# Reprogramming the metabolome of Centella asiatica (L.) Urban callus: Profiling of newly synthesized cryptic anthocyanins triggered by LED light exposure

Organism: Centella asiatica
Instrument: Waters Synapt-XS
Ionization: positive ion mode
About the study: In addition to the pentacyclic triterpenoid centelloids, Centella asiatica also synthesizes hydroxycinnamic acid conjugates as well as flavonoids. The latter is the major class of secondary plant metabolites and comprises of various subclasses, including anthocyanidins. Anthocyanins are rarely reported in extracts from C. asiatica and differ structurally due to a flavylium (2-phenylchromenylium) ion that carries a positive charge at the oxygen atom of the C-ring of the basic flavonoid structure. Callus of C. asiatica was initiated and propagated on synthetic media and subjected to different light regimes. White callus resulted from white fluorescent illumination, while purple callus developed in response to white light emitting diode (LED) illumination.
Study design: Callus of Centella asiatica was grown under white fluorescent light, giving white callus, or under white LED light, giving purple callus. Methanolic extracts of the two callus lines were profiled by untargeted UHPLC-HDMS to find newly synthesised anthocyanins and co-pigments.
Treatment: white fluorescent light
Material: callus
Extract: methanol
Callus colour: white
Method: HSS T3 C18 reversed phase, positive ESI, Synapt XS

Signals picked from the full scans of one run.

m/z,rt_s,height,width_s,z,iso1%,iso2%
718.330,617,2.3e2,2,-,-,-
548.170,618,3.3e2,6,-,-,-
280.128,618,3.1e2,4,-,-,-
543.206,618,2.4e2,3,-,-,-
828.754,618,2.6e2,4,-,-,-
371.183,619,3.2e2,3,-,-,-
187.143,619,2.4e2,8,-,-,-
475.182,619,4.8e2,3,1,27,-
522.272,619,4.1e2,3,1,32,-
419.220,619,2.4e2,2,-,-,-
455.270,619,4.5e2,3,-,-,-
531.197,619,2.9e2,2,-,-,-
580.395,619,3.5e2,2,-,-,-
374.207,619,3.1e2,2,-,-,-
828.268,620,2.2e2,3,-,-,-
219.123,620,2.7e2,3,-,-,-
573.219,620,2.6e2,2,-,-,-
200.008,620,2.3e2,7,-,-,-
280.123,621,3.1e2,9,-,-,-
181.066,621,4.3e2,3,-,-,-
718.336,621,2.2e2,2,-,-,-
1169.338,622,4.8e2,1,-,-,-
407.125,622,3.2e2,3,-,-,-
622.452,622,2.4e2,3,-,-,-
1169.368,622,5.4e2,2,-,-,-
423.132,622,4.0e2,3,-,-,-
341.172,622,2.9e2,2,-,-,-
354.319,622,2.8e2,5,-,-,-
339.118,622,2.5e2,2,-,-,-
163.055,622,7.9e2,3,-,-,-
607.181,622,3.9e2,3,-,-,-
313.135,622,3.1e2,2,-,-,-
607.162,623,4.9e2,4,1,46,-
321.105,623,4.7e2,3,1,16,-
580.389,623,7.6e2,3,1,37,12
581.385,623,2.6e2,2,-,-,-
914.421,624,5.3e2,3,1,35,22
446.316,624,4.4e2,3,-,-,-
473.323,624,3.6e2,3,-,-,-
354.324,624,2.3e2,2,-,-,-
